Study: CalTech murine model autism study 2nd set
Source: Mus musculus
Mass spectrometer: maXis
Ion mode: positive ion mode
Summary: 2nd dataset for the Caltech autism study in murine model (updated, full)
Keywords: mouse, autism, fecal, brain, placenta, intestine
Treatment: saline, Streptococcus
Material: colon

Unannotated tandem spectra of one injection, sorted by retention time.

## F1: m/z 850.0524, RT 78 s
175.9890,0.088
234.9687,0.062
242.9274,0.062
245.9404,0.073
254.9632,0.062
333.9546,0.073
353.4083,0.068
451.9573,0.084
473.3326,0.075
543.9591,0.097
624.5214,0.086
635.9598,0.081
675.9805,0.068
807.8660,0.077
808.0040,1.000
809.0023,0.322
809.9965,0.068
850.0554,0.707

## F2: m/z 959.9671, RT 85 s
188.0713,0.146
337.1162,0.206
435.0822,0.161
447.9158,0.156
494.5903,0.166
495.4112,0.171
582.0167,0.161
638.9460,0.146
647.3743,0.141
675.9865,0.156
678.4100,0.141
685.9309,0.171
789.9902,0.176
824.0153,0.161
860.0410,0.141
921.9997,0.221
958.0073,0.281
959.9710,1.000

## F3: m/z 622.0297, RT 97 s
125.9962,0.031
173.0839,0.035
208.9637,0.040
247.9395,0.034
250.9134,0.035
254.9386,0.034
274.9363,0.053
287.9482,0.040
309.9362,0.027
361.9149,0.030
393.9638,0.061
398.9800,0.029
413.9722,0.069
414.9592,0.026
415.9717,0.039
540.0052,0.156
540.9914,0.063
622.0238,1.000

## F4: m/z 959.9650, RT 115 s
247.9428,0.106
250.9121,0.093
295.1133,0.101
384.1250,0.132
397.4894,0.132
433.9404,0.101
435.4188,0.119
677.9999,0.132
678.9529,0.128
713.7527,0.132
729.3391,0.106
731.3311,0.119
756.3783,0.101
922.0094,0.449
943.9982,0.123
949.1133,0.097
957.9780,0.256
959.9604,1.000

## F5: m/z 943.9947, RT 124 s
135.0031,0.087
269.2769,0.076
319.9512,0.142
340.9126,0.090
405.9842,0.128
460.8036,0.083
462.0337,0.083
483.5471,0.087
563.3524,0.101
594.9320,0.097
614.8318,0.080
647.2465,0.118
720.3395,0.087
736.1015,0.083
741.0053,0.087
798.4645,0.083
857.2388,0.111
943.9808,1.000

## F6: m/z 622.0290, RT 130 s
99.0551,0.032
164.9261,0.034
245.9333,0.051
267.9433,0.064
269.9392,0.036
329.1781,0.032
373.9356,0.066
393.9756,0.079
413.9805,0.044
415.9687,0.041
441.4860,0.032
476.9926,0.030
519.7241,0.036
539.9993,0.118
558.0222,0.034
571.0828,0.049
619.5640,0.035
622.0270,1.000

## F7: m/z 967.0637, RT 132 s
135.0081,0.059
254.9678,0.057
337.2813,0.089
445.0910,0.061
465.9778,0.070
473.0255,0.052
591.8755,0.059
607.3049,0.084
661.1282,0.077
677.9592,0.089
685.8790,0.066
703.9558,0.082
789.9977,0.105
903.0159,0.064
921.4957,0.066
922.0071,1.000
923.0222,0.423
923.9985,0.057

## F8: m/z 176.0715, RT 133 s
83.0859,0.149
84.9616,0.144
100.9914,0.101
107.0500,0.106
124.9221,0.101
134.0602,0.389
146.0482,0.135
146.9723,0.053
147.0695,0.149
148.0760,0.101
149.0240,0.192
158.9747,0.101
160.0869,0.101
165.0033,0.111
171.0297,0.250
173.0447,0.111
176.0745,1.000

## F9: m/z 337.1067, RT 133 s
120.0889,0.186
149.0135,0.093
176.9810,0.118
183.9221,0.108
190.9460,0.078
213.0164,0.127
224.9434,0.118
241.1573,0.147
244.9495,0.103
262.1554,0.235
268.1685,0.211
268.9547,0.088
272.1097,0.054
280.9386,0.235
335.1719,0.152
337.1053,1.000

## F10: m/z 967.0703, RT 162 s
136.0613,0.062
247.9358,0.110
270.7719,0.050
433.0070,0.053
469.9701,0.065
499.4891,0.065
528.4466,0.065
572.0233,0.098
591.4943,0.058
652.6559,0.062
677.9778,0.067
789.9901,0.082
820.0362,0.053
874.4819,0.060
922.0044,1.000
922.9022,0.053
923.0211,0.254
963.9938,0.058

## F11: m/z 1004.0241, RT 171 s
427.9688,0.103
499.4262,0.096
504.9056,0.084
540.7311,0.077
584.0311,0.084
668.4703,0.074
671.7977,0.125
678.0123,0.113
700.8790,0.074
702.5038,0.106
719.3469,0.077
763.9732,0.096
831.9961,0.096
888.6826,0.071
943.7809,0.090
943.9932,1.000
944.9631,0.096
945.0130,0.277

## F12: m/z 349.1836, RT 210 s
84.0825,0.052
86.0971,0.086
101.0743,0.069
104.0514,0.052
120.0829,0.117
136.0765,0.071
186.0390,0.058
195.1111,0.054
201.0973,0.052
205.0713,0.069
215.0957,0.056
230.8787,0.056
242.0199,0.076
266.9936,0.054
330.6617,0.051
347.1068,0.052
347.1823,0.063
349.1839,1.000

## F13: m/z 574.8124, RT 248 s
84.0816,0.069
86.0608,0.072
86.1040,0.049
104.0522,0.080
114.0543,0.045
129.1006,0.074
133.0610,0.057
170.0783,0.055
226.1582,0.055
299.1687,0.049
526.5099,0.081
570.8940,0.060
571.3052,0.047
571.9043,0.046
571.9513,0.051
572.8267,0.071
573.3080,0.066
574.8114,1.000

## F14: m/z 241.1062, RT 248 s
111.0449,0.103
155.0607,0.050
181.0771,0.060
193.0661,0.096
194.0838,0.128
216.0663,0.064
222.0611,0.149
241.1090,1.000

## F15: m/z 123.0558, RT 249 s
78.0329,0.036
80.0502,0.037
113.9624,0.031
123.0561,1.000

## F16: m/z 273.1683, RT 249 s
81.0696,0.108
87.0451,0.088
91.0565,0.108
93.0686,0.162
111.9946,0.111
125.0430,0.145
133.1045,0.094
147.0911,0.128
151.1130,0.158
166.0796,0.084
168.0269,0.088
176.9795,0.098
188.9744,0.098
210.0005,0.091
228.0329,0.131
255.0638,0.138
258.1760,0.115
273.1693,1.000

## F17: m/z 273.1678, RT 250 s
100.1245,0.052
109.1045,0.072
129.1055,0.104
130.0499,0.070
131.0659,0.060
133.1025,0.162
145.0126,0.065
174.9842,0.055
190.1012,0.075
204.0116,0.055
235.1274,0.082
236.8424,0.070
246.9893,0.060
249.0129,0.057
262.1088,0.087
270.9950,0.067
271.0726,0.087
273.1693,1.000

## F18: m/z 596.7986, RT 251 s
86.0979,0.025
110.0723,0.023
120.0793,0.037
127.0877,0.019
129.1000,0.054
146.0685,0.022
174.0629,0.026
175.1237,0.027
176.1224,0.019
186.0899,0.019
227.1083,0.019
425.2269,0.019
452.7600,0.053
453.2794,0.031
589.7884,0.027
593.8503,0.023
594.3199,0.033
596.8013,1.000

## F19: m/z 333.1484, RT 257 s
89.0557,0.100
97.0112,0.153
109.0659,0.138
109.1006,0.111
130.0515,0.103
149.0560,0.234
172.0398,0.107
173.0453,0.111
177.0397,0.146
186.1201,0.111
212.1129,0.253
219.0840,0.249
225.0088,0.111
236.0337,0.165
243.0588,0.157
251.0383,0.218
315.1208,0.180
333.1467,1.000

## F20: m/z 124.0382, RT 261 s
80.0505,0.357
88.0262,0.186
117.9916,0.193
124.0413,1.000

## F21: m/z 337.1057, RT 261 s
84.0398,0.113
84.0813,0.234
85.0418,0.126
86.1002,0.180
120.0819,0.117
132.1018,0.185
141.0781,0.158
160.0665,0.113
166.0810,0.113
239.1287,0.117
250.9449,0.144
269.1203,0.176
276.1105,0.135
299.0257,0.122
299.1119,0.149
304.7165,0.117
327.1991,0.234
337.1036,1.000

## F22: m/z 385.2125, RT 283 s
121.0639,0.093
137.0575,0.015
149.0622,0.108
150.0624,0.022
166.0914,0.019
216.9299,0.013
219.1521,0.018
220.1327,0.427
221.1380,0.044
237.1608,0.396
238.1595,0.039
383.2099,0.016
385.2125,1.000

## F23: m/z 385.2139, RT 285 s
80.0514,0.034
130.0522,0.032
140.0686,0.038
149.0607,0.176
179.0073,0.034
220.1329,0.312
237.1581,0.210
251.0670,0.036
281.0914,0.041
287.1628,0.049
290.0216,0.046
304.0616,0.038
309.1187,0.039
321.1353,0.032
356.7398,0.034
383.1842,0.047
383.2724,0.037
385.2092,1.000

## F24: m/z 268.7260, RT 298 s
119.0867,0.947
121.1027,0.400
132.1161,0.387
169.1221,0.493
178.8408,0.480
185.0911,0.733
187.1622,0.653
194.1676,0.387
198.1591,0.427
199.1673,0.400
200.1806,0.360
233.1843,1.000
242.1957,0.733
242.2144,0.867
250.2192,0.453
251.1311,0.640
251.2160,0.413
253.1396,0.427

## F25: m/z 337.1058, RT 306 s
129.0526,0.141
130.0850,0.116
165.9611,0.106
167.9807,0.131
168.0768,0.131
171.0661,0.116
200.0002,0.131
231.1084,0.101
257.1534,0.131
276.1986,0.268
293.8831,0.111
309.0672,0.106
323.1018,0.101
325.1493,0.222
325.6583,0.121
326.1557,0.146
327.1201,0.187
337.1030,1.000

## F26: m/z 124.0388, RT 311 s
102.9704,0.208
113.9670,0.236
124.0405,1.000

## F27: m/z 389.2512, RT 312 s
115.0397,0.031
203.1403,0.030
215.0908,0.030
217.1175,0.041
227.8761,0.045
254.1941,0.041
255.0596,0.040
273.2483,0.054
301.0484,0.032
326.1705,0.043
332.2188,0.032
346.0787,0.037
347.2503,0.052
348.9930,0.049
352.8969,0.041
358.1618,0.032
387.2455,0.035
389.2508,1.000

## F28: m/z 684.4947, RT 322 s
84.0444,0.036
86.0964,0.036
129.1020,0.035
183.1201,0.020
206.1190,0.140
391.1281,0.016
433.9486,0.017
489.2265,0.016
521.8792,0.022
552.6225,0.016
590.3440,0.015
637.3146,0.015
637.4753,0.021
660.2122,0.021
680.7842,0.019
682.1947,0.017
682.8681,0.027
684.4976,1.000

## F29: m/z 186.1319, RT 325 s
75.0227,0.064
98.1093,0.104
111.0803,0.056
115.0564,0.096
117.9812,0.068
131.0024,0.124
146.9302,0.160
162.0298,0.112
163.1163,1.000
164.1179,0.456
174.9325,0.060
181.0897,0.124
181.1234,0.256
182.0666,0.048
183.0809,0.136

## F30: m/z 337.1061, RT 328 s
91.0545,0.096
95.0524,0.100
121.0621,0.104
144.0386,0.100
151.0114,0.100
187.0122,0.096
199.9418,0.125
211.1588,0.121
219.1114,0.146
243.0981,0.104
265.0739,0.146
283.1523,0.154
295.0244,0.171
299.1980,0.150
317.1593,0.175
317.2103,0.129
335.2327,0.117
337.1057,1.000

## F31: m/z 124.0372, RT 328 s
80.0442,0.865
115.9799,0.459
121.0371,0.703
122.0281,1.000

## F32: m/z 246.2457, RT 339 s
125.0969,0.061
136.0854,0.085
161.1330,0.112
167.0092,0.075
168.9833,0.095
169.9867,0.119
175.1525,0.102
184.2097,0.102
191.1075,0.054
200.1353,0.082
201.1262,0.065
202.9276,0.092
213.7602,0.105
216.1214,0.136
217.9827,0.058
228.2273,0.044
233.9428,0.129
246.2428,1.000

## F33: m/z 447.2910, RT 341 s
137.9259,0.023
143.0019,0.022
173.1130,0.025
187.1473,0.025
210.9380,0.026
261.0840,0.036
315.0497,0.029
331.2203,0.022
340.9904,0.027
345.0978,0.024
372.1286,0.031
385.2099,0.022
395.7538,0.025
407.1898,0.024
411.6793,0.024
427.2985,0.023
445.3687,0.030
447.2901,1.000

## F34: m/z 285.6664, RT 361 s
95.0874,0.160
131.0805,0.164
144.0627,0.219
171.1175,0.167
205.1159,0.160
209.1322,0.178
215.1192,1.000
224.1265,0.721
233.1312,0.677
242.1409,0.889
251.1448,0.290
254.1138,0.178
260.1501,0.398
263.1491,0.197
270.0732,0.160
272.1542,0.427
274.1579,0.479
283.1731,0.264

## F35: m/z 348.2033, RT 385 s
113.0599,1.000
154.9433,0.082
166.9817,0.075
177.0096,0.065
204.1098,0.065
224.1530,0.067
226.1352,0.077
226.9057,0.072
249.1759,0.065
291.9870,0.107
297.1845,0.065
304.8876,0.065
307.0432,0.065
331.1751,0.070
337.3892,0.072
339.1543,0.082
346.3043,0.110
348.2065,0.197

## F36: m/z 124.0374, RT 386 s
80.0463,0.104
84.9654,0.083
104.0244,0.306
113.9602,0.118
124.0392,1.000

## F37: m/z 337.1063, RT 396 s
177.9790,0.142
194.1236,0.156
202.0951,0.174
227.0252,0.206
228.9859,0.128
241.9564,0.110
245.1944,0.110
255.1376,0.138
280.8984,0.110
284.9411,0.138
286.2137,0.165
303.1981,0.147
307.0900,0.110
317.1507,0.138
326.6887,0.128
327.0628,0.138
335.2001,0.170
337.1083,1.000

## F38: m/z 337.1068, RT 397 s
99.0836,0.121
124.0782,0.126
161.0951,0.126
180.1011,0.311
206.0892,0.170
240.9750,0.146
243.1550,0.155
247.1640,0.126
251.0982,0.180
282.9542,0.136
293.2248,0.141
313.2175,0.126
317.6548,0.141
327.8965,0.141
329.8997,0.199
331.1332,0.170
335.1743,0.136
337.1040,1.000

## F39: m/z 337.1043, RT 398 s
147.1170,0.085
148.1172,0.137
153.1040,0.124
180.1014,0.201
181.8863,0.094
195.0203,0.094
247.0118,0.132
259.0183,0.167
260.0443,0.111
265.1552,0.120
290.1466,0.107
302.1128,0.132
303.1751,0.269
313.2089,0.103
315.6739,0.103
317.9533,0.124
335.1850,0.269
337.1034,1.000

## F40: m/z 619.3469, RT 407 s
153.0991,0.095
193.0898,0.085
202.0871,0.401
288.3004,0.113
289.9424,0.098
290.9239,0.213
311.2769,0.087
315.1708,0.738
316.1747,0.206
327.1682,0.247
393.9662,0.085
413.9783,0.139
477.9933,0.144
507.2962,0.146
539.5111,0.085
594.3408,0.090
617.3416,0.111
619.3433,1.000

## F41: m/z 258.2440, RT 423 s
89.0820,0.145
104.1087,0.145
145.9817,0.101
183.0176,0.079
185.7915,0.061
188.0836,0.088
189.0089,0.079
205.1055,0.079
212.9693,0.048
214.9759,0.132
221.0304,0.154
223.0597,0.175
229.1122,0.171
239.0532,0.083
251.1069,0.118
258.2411,1.000

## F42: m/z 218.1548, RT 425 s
120.0460,0.225
134.9675,0.052
155.0771,0.109
158.1080,0.079
162.0896,0.082
167.0058,0.086
174.0155,0.120
176.1178,0.131
177.1077,0.075
185.1017,0.105
195.9966,0.112
200.1499,0.052
203.1426,0.071
208.9631,0.090
218.1517,1.000

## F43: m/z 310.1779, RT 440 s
109.0970,0.067
116.9981,0.062
149.0140,0.079
163.1135,0.059
179.0872,0.076
184.0699,0.073
203.1030,0.094
221.0186,0.082
233.1520,0.065
240.0991,0.106
249.1637,0.073
251.1648,0.111
253.0791,0.067
277.0753,0.059
292.1743,0.094
295.1978,0.103
308.0920,0.094
310.1814,1.000

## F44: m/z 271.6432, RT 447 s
99.1169,0.679
104.1066,1.000
113.0592,0.607
135.0739,0.571
153.9196,0.536
163.0241,0.607
167.0423,0.875
172.9533,0.500
181.9675,0.536
184.0800,0.893
198.9668,0.929
226.2538,0.518
228.8623,0.607
240.1359,0.554
249.1467,0.571
254.2493,0.643
262.8613,0.518
265.1406,0.625

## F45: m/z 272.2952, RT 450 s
81.0693,0.024
85.1017,0.035
99.1105,0.022
139.0311,0.039
167.0388,0.025
190.1638,0.028
206.0696,0.023
207.0680,0.026
215.0212,0.025
215.9726,0.019
218.1545,0.019
236.0759,0.022
248.0808,0.023
253.2235,0.030
253.2415,0.029
253.8454,0.033
263.1383,0.028
272.2960,1.000

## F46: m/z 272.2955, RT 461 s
104.1010,0.011
104.9862,0.009
107.0821,0.011
129.0721,0.010
144.0827,0.012
170.9206,0.012
177.0329,0.010
178.0265,0.011
190.9660,0.011
212.2421,0.014
213.0527,0.021
240.0954,0.024
252.9629,0.010
254.0148,0.010
254.2877,0.019
259.2738,0.010
270.1399,0.017
272.2960,1.000

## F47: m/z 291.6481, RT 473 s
88.0427,0.781
104.1062,0.531
119.0908,0.516
136.9329,0.828
154.9433,0.625
169.0206,0.531
172.9547,0.516
184.0710,0.984
190.9683,0.750
191.1162,0.500
193.1292,0.656
216.9757,0.719
221.1197,0.906
241.9172,0.516
262.1095,0.578
270.1447,0.781
277.1753,1.000
282.9069,0.500

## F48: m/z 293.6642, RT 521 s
86.0985,0.193
98.8882,0.199
104.1094,1.000
112.9935,0.260
118.9221,0.475
125.0006,0.326
136.9332,0.420
149.0112,0.265
154.9430,0.392
166.0682,0.238
180.9592,0.298
184.0729,0.740
190.9618,0.199
198.9700,0.354
210.9706,0.376
224.1012,0.315
240.1026,0.652
275.2560,0.199

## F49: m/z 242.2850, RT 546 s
168.9555,0.038
186.9751,0.065
192.1188,0.046
226.1891,0.048
242.2881,1.000

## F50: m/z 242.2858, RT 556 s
159.9710,1.000
200.1994,0.750
221.1286,0.714

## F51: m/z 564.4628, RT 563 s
133.0694,0.016
165.0520,0.020
175.1149,0.037
222.1210,0.016
270.2803,0.138
271.2830,0.060
288.2929,0.024
321.2070,0.070
322.2037,0.016
382.2452,0.017
399.2641,0.024
465.2580,0.017
475.2859,0.023
561.3202,0.026
561.4144,0.023
562.3072,0.096
562.4087,0.025
564.4619,1.000

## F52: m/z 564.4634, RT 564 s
184.0763,0.035
203.1089,0.017
265.1458,0.034
270.2534,0.028
270.2838,0.213
271.2830,0.044
313.2681,0.018
321.2054,0.114
322.2160,0.032
382.2617,0.040
445.2716,0.028
510.7499,0.016
544.4003,0.026
545.3129,0.019
546.4525,0.031
562.2992,0.027
562.5721,0.017
564.4625,1.000

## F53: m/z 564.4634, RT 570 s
131.0731,0.010
175.1120,0.019
184.0714,0.025
193.1253,0.016
203.1085,0.010
209.0825,0.015
265.1456,0.031
270.2805,0.155
271.2851,0.034
299.3109,0.010
310.3077,0.009
321.2082,0.100
381.3338,0.014
477.2340,0.014
478.3302,0.011
481.3661,0.009
546.4492,0.010
564.4642,1.000

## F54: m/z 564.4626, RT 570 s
131.0656,0.011
175.1097,0.010
184.0731,0.012
203.1096,0.009
221.1187,0.010
265.1418,0.013
270.2808,0.158
271.2861,0.028
321.2075,0.055
322.2082,0.018
337.1983,0.010
382.2583,0.010
477.2183,0.009
495.2392,0.011
547.4531,0.008
561.3859,0.011
562.3000,0.010
564.4628,1.000

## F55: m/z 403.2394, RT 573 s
174.0920,0.049
188.1042,0.033
228.1395,0.049
373.1928,0.045
401.2656,1.000
403.2375,0.262

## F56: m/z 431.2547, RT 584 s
134.9813,0.045
151.0746,0.036
175.0206,0.035
208.0997,0.025
225.0215,0.025
241.9951,0.027
298.3048,0.032
331.2206,0.032
343.2110,0.026
369.2709,0.036
392.7859,0.028
413.1788,0.027
428.3717,0.039
428.8023,0.035
429.2849,0.043
429.3827,0.036
429.4091,0.032
431.2524,1.000

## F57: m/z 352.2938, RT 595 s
125.0018,0.163
184.0742,1.000
185.0789,0.057
256.2631,0.072
264.2691,0.690
265.2735,0.140
315.2556,0.031
343.2907,0.220
343.7867,0.066
344.2917,0.034

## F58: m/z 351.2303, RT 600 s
119.0798,0.013
125.0011,0.022
171.1371,0.019
180.1294,0.016
184.0735,0.262
185.0754,0.026
256.2646,0.056
264.2308,0.015
264.2706,0.222
265.2238,0.014
265.2716,0.085
314.2747,0.024
315.7625,0.014
331.2244,0.034
331.3106,0.014
343.2853,0.144
344.2850,0.031
351.2298,1.000

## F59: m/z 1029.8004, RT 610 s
146.9835,0.058
542.4930,0.254
543.4941,0.104
666.4846,0.265
667.4881,0.086
725.5584,1.000
726.5633,0.409
727.5632,0.096

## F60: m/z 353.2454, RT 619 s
85.1019,0.033
125.0013,0.090
184.0740,1.000
185.0729,0.058
256.2733,0.038
257.2606,0.032
264.2697,0.648
265.2733,0.153
313.2999,0.036
315.2511,0.058
322.2741,0.031
333.2527,0.039
343.2895,0.217
343.7913,0.138
344.2949,0.040
353.2449,0.396
